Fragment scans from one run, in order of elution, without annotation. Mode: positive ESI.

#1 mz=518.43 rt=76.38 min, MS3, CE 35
144.936:75 165.065:295 177.033:60 180.854:957 208.994:308 218.078:206 243.119:388 268.174:687 317.388:333 335.539:89 410.161:62 441.197:162 459.341:999 474.757:130

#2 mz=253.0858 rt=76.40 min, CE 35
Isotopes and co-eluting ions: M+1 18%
129.061:171 134.942:52 150.955:999 152.012:91 167.118:94 169.031:81 179.177:37 185.024:37 192.918:44 211.058:41 225.195:226 226.139:81 234.994:662 238.012:260

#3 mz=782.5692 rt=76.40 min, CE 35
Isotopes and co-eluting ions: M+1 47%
321.182:300 492.016:370 500.117:999 501.560:352 526.174:270 555.596:310 640.310:322 704.641:858 725.153:412 736.259:827 746.505:280 752.270:760 758.974:544 764.413:315

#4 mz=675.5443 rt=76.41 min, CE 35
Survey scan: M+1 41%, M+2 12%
290.022:185 317.329:319 402.824:318 405.311:254 423.472:250 543.415:555 545.011:241 559.675:485 608.549:189 616.459:216 639.198:374 639.986:329 657.528:999 658.665:485

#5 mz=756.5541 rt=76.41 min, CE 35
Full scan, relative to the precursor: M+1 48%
306.964:390 447.215:323 450.427:250 494.533:379 500.400:999 509.114:330 511.378:242 519.204:317 520.012:163 521.587:260 572.539:102 685.923:694 729.868:663 743.446:139

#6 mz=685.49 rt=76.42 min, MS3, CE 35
278.458:75 502.696:309 626.287:999

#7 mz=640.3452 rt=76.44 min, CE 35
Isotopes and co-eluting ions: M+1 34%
539.379:71 556.296:294 557.380:784 586.302:54 587.245:157 604.235:168 605.292:469 622.382:652 623.280:999

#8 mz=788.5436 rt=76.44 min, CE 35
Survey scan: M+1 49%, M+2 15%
603.596:999

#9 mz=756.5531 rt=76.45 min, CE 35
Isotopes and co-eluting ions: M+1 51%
361.427:294 385.412:336 479.479:999 497.657:291 535.440:241 594.872:839 653.196:452 683.600:409 699.467:223 720.591:276 722.553:449 726.437:356 739.376:431 740.506:369

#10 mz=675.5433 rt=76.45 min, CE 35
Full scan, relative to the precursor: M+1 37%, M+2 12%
415.129:248 421.109:113 489.308:81 510.446:132 513.471:144 533.360:84 585.584:159 628.147:441 631.518:222 634.797:445 639.623:263 657.238:999 658.081:152 658.804:260

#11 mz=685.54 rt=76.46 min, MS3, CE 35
256.418:41 264.303:260 502.538:204 626.497:999

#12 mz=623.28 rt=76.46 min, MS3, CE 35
539.422:145 556.292:150 557.408:999 586.480:50 587.307:153 604.342:84 605.322:415

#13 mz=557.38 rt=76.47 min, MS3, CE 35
220.017:104 221.065:45 337.289:73 338.304:204 539.319:999

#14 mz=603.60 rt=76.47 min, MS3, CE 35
178.989:241 193.210:139 205.119:189 245.235:507 247.484:179 263.134:700 265.271:999 319.434:538 325.792:162 339.296:542 341.307:480 431.623:177 511.906:309 529.594:602

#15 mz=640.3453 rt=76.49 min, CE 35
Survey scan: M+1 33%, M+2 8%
538.343:31 539.456:94 556.321:336 557.289:777 586.433:69 587.310:173 604.201:190 605.327:502 622.385:746 623.256:999

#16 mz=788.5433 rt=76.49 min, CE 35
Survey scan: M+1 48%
603.519:999

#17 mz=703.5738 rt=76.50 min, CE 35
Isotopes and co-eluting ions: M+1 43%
273.947:43 379.404:58 463.388:45 479.509:58 542.980:33 612.476:61 617.498:39 626.433:35 662.395:36 686.569:999 687.540:421

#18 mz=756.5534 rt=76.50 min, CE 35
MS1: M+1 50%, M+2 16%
238.810:185 371.349:796 405.924:829 457.361:755 497.722:168 518.124:167 671.871:382 708.802:274 727.028:391 734.739:415 739.284:221 740.211:999 743.736:379

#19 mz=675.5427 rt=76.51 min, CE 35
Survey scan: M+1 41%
343.150:108 365.385:63 377.184:250 415.088:171 419.675:254 447.430:102 514.607:91 515.814:96 533.000:159 629.280:283 640.540:142 653.309:134 657.554:999 661.889:259

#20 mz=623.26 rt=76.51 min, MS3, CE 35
538.312:72 539.434:200 556.291:273 557.309:999 586.308:45 587.343:153 604.504:196 605.336:465

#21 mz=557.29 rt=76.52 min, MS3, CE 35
219.996:184 221.026:34 337.297:213 338.312:247 538.355:343 539.421:999

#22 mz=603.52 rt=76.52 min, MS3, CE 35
175.042:180 191.389:238 223.372:154 245.323:280 255.556:209 265.327:999 267.014:306 301.593:356 319.133:294 321.328:181 323.396:236 325.243:546 341.599:482 549.505:145

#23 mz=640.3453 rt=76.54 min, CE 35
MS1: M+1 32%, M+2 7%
538.428:75 556.327:717 586.338:141 604.192:435 622.314:999

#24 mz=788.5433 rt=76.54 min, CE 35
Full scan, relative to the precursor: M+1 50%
603.503:999

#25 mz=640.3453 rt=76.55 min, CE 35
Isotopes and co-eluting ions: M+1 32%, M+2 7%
538.374:37 539.462:45 556.336:507 557.328:458 586.299:87 587.362:80 604.215:358 605.283:309 622.258:999 623.244:741

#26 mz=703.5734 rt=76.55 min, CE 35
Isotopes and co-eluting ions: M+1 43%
364.329:92 366.974:146 368.926:32 407.444:47 501.483:93 527.901:58 588.051:53 601.229:140 613.521:129 627.230:228 659.637:40 686.474:999 687.510:951 690.160:81

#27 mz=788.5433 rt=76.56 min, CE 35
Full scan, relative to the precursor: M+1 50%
603.041:44 603.775:161 604.855:409 605.687:999 691.861:41 772.186:46 773.159:50

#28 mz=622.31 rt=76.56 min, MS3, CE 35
538.361:202 556.281:999 585.743:48 586.430:150 604.306:561

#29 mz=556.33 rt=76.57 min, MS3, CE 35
219.977:118 337.317:311 538.340:999

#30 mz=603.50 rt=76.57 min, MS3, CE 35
235.311:93 247.240:79 249.346:83 263.183:366 265.227:999 266.732:136 273.429:120 319.375:333 325.293:74 341.392:83 511.474:156 529.483:176 547.282:156 558.680:88

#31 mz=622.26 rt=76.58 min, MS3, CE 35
337.398:62 472.424:38 478.331:40 538.262:179 556.362:999 586.256:208 604.226:491

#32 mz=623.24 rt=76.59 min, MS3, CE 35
472.449:30 538.268:43 539.458:169 556.365:390 557.367:999 569.357:32 586.607:63 587.429:202 604.246:224 605.219:527

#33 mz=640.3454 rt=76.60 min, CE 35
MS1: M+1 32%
538.378:75 556.386:643 586.272:144 604.337:397 622.207:999

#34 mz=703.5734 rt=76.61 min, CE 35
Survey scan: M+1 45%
379.398:31 606.367:67 623.868:57 627.496:44 686.541:999 687.570:481

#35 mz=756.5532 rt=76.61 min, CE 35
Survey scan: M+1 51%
337.372:82 396.042:86 478.467:145 496.407:492 500.383:307 565.427:999 614.458:718 615.505:300 684.444:155 716.899:357 720.654:123 726.130:127 738.361:100 743.649:893

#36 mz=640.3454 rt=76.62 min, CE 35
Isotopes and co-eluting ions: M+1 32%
492.334:40 539.660:35 540.518:108 556.401:112 557.371:197 558.296:687 587.361:38 588.353:93 604.106:32 605.367:189 606.298:506 622.655:140 623.580:561 624.379:999

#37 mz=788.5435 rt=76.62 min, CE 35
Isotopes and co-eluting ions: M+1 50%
315.208:49 603.463:240 604.660:529 605.595:999 628.270:46 672.186:39 692.720:35 723.164:47 730.810:57 731.419:41 760.258:108 773.665:43

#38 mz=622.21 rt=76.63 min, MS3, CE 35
286.114:36 337.401:31 472.422:31 538.430:192 544.320:34 556.277:999 568.424:48 586.232:181 604.310:545

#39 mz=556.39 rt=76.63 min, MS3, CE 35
219.971:131 337.248:237 538.344:999

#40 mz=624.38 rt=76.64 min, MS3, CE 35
540.355:125 546.099:44 556.411:130 557.292:110 558.360:999 570.500:36 588.391:227 604.122:31 606.314:693

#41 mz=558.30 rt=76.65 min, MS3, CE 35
220.125:136 221.144:41 337.258:89 338.359:219 339.247:210 539.463:323 540.449:999

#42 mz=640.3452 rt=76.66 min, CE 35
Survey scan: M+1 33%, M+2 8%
538.428:64 544.370:33 556.297:616 586.337:107 604.246:379 622.226:999

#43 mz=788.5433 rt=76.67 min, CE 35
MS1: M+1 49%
603.647:324 604.551:999

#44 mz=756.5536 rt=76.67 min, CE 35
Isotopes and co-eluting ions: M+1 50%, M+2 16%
226.100:357 414.432:392 437.259:467 476.374:176 478.679:722 556.638:115 565.546:279 567.860:326 615.545:115 666.422:169 697.578:280 702.360:977 720.213:167 734.838:999

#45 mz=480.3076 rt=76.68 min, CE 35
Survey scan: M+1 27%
183.970:953 462.372:999

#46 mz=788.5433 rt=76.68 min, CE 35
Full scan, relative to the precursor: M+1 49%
603.681:164 604.707:509 605.536:999 691.993:45 771.268:47 772.562:57

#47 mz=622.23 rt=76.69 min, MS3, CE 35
337.352:62 538.391:176 544.400:62 556.359:999 568.150:57 586.268:232 604.252:597

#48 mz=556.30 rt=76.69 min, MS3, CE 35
219.973:118 337.351:265 538.437:999

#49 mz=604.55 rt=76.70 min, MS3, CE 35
247.119:288 248.195:563 263.357:783 265.265:999 266.184:343 283.202:272 292.398:300 319.374:865 320.371:202 325.800:577 424.292:185 512.591:515 529.605:750 530.534:801

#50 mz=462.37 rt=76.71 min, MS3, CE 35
135.027:47 144.119:52 181.041:999 204.979:42 279.107:46 403.249:355 444.507:64

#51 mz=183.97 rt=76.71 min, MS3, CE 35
59.983:113 86.060:999 125.005:356 166.210:37

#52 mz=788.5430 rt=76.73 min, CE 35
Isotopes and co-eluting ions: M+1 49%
603.494:731 604.504:999

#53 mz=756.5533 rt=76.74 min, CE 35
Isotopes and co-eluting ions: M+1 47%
254.847:133 413.195:186 423.406:333 459.267:276 476.273:186 494.331:335 496.225:517 578.572:213 611.888:514 617.525:274 625.569:339 662.724:274 673.688:259 738.027:999

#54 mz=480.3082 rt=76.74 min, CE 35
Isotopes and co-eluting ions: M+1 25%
184.110:899 462.425:999

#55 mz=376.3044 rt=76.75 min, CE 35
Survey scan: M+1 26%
241.046:999 276.120:95 277.037:32 300.118:159 323.293:78 326.921:54 334.344:68 341.198:367 342.339:65

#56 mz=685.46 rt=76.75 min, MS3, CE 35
264.334:213 502.609:73 625.752:199 626.431:999

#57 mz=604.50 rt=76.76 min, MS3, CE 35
176.248:407 237.137:409 254.424:231 264.361:972 266.348:256 267.359:223 268.241:214 281.234:585 319.866:612 320.523:980 322.363:254 511.474:999 512.528:510 530.652:673

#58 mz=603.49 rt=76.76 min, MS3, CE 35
247.273:999 263.404:401 267.453:448 301.309:331 341.612:758 389.617:417 529.774:219 585.546:243

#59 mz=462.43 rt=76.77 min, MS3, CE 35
181.027:999 196.994:48 403.366:461 434.242:192

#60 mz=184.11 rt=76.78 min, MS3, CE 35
60.140:151 86.002:999 124.889:505 166.047:140

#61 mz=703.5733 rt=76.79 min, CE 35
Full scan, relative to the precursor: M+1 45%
626.391:56 640.177:31 685.549:999

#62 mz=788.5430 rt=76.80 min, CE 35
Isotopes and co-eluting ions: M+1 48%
603.538:905 604.531:999 771.539:57

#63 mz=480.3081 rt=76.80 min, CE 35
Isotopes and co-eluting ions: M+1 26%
183.995:965 462.376:999

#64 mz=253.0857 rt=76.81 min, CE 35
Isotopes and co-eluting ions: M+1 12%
102.916:54 109.078:50 150.920:999 161.095:51 178.097:56 179.039:87 183.082:57 188.976:56 192.979:72 211.118:80 217.022:142 225.193:247 235.068:301 237.973:53

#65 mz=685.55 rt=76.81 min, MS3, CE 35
308.522:37 502.654:254 626.375:999

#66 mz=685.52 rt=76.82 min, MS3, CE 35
278.517:184 502.459:813 534.559:62 544.745:44 626.448:999

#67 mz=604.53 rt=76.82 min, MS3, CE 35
185.227:324 214.057:274 245.542:279 246.853:327 247.497:540 250.169:534 263.119:331 264.462:344 265.173:999 319.333:371 321.119:300 329.761:533 342.540:514 529.511:420

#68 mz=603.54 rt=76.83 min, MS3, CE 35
187.051:181 207.064:151 222.047:226 263.146:922 265.505:402 325.284:476 529.399:999 547.282:415

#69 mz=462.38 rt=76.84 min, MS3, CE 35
179.147:37 181.019:999 235.003:123 271.099:36 370.102:116 403.225:254 415.656:31

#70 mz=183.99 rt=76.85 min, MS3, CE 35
60.098:66 86.011:999 124.730:255 125.343:33 166.086:40

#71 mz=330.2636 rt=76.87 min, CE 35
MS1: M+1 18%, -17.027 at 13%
154.914:41 172.029:46 172.939:74 277.209:130 295.194:999 312.191:76 313.095:38

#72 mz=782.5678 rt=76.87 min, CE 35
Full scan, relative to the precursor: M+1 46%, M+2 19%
387.931:777 572.178:678 597.394:999 609.349:358 674.985:390 708.358:637 740.341:465

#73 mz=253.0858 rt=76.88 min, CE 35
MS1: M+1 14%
106.847:77 123.109:97 128.948:100 150.978:949 151.926:136 154.883:76 179.030:141 185.167:59 194.954:148 197.184:83 216.999:310 225.143:387 235.107:999 238.183:571

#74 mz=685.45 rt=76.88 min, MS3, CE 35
423.468:86 502.537:999 626.114:147

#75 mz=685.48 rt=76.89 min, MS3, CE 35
247.478:78 264.550:95 502.407:540 516.309:49 591.973:186 626.411:999

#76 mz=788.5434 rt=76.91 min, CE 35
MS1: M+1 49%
603.034:95 603.644:999 771.280:46

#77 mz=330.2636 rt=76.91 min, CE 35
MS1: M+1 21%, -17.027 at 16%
154.977:51 172.833:154 211.068:31 235.289:30 277.319:99 295.255:999 299.175:35 312.107:59 313.153:94

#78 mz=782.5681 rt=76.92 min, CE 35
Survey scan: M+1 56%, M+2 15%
341.220:403 434.063:504 446.211:529 464.841:535 518.061:298 525.489:260 548.005:530 594.099:909 597.456:655 599.998:249 645.983:461 746.252:669 747.368:310 764.402:999

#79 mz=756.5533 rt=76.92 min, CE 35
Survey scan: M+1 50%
329.366:231 335.403:493 448.534:257 472.395:539 502.464:388 531.637:619 564.908:999 570.855:593 595.860:292 624.586:358 695.915:744 699.381:355 739.757:444 740.529:753

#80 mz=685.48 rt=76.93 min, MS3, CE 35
502.621:123 626.383:999

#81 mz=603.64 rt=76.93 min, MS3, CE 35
189.094:117 245.205:239 249.401:97 263.494:205 265.352:999 267.220:359 279.283:225 319.220:434 321.197:192 341.589:326 369.247:125 435.144:129 511.855:162 529.664:290

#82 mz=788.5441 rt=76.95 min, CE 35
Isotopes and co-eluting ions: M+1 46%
603.505:999 771.233:83

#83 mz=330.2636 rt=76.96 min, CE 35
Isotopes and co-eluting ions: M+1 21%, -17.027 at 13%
154.915:35 172.909:77 211.127:47 277.186:153 295.081:999 298.967:31 312.104:70 313.257:53

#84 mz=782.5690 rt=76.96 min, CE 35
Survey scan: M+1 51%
261.961:193 441.186:144 451.532:119 518.360:119 525.582:124 610.576:265 661.897:275 715.631:375 722.645:411 731.908:999 743.092:397 749.700:540 750.650:179 764.728:273

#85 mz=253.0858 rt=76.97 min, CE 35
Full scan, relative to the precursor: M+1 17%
128.866:224 151.028:999 151.994:122 167.104:135 175.121:79 184.108:108 188.891:268 195.199:108 197.120:176 217.202:175 224.936:321 225.981:104 234.991:405 238.064:145

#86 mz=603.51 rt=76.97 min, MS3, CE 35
191.003:304 203.224:136 243.050:175 263.310:999 265.305:802 267.216:686 278.145:169 283.280:292 319.347:707 323.429:87 341.477:469 353.549:94 529.677:321 547.495:53

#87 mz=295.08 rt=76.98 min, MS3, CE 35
141.194:43 153.073:91 154.921:43 161.483:51 211.212:61 277.284:999

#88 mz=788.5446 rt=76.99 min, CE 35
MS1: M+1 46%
603.508:999 771.154:122

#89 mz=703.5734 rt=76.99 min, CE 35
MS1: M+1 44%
503.211:53 521.557:32 522.343:57 627.371:33 650.743:73 686.539:999 687.693:202

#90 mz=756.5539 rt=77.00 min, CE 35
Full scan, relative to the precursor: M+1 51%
353.778:725 422.444:393 494.337:214 500.411:136 518.216:438 595.013:144 598.782:214 656.317:136 709.092:185 713.357:211 721.113:370 727.516:476 733.432:168 739.408:999

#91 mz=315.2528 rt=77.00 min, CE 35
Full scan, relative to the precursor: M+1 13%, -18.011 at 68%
185.132:37 279.243:344 297.153:999

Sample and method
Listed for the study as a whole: food metagenome, blank sample
MS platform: LTQ-FT (Thermo Fisher Scientific)
This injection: food: Bread; organism: food metagenome
Data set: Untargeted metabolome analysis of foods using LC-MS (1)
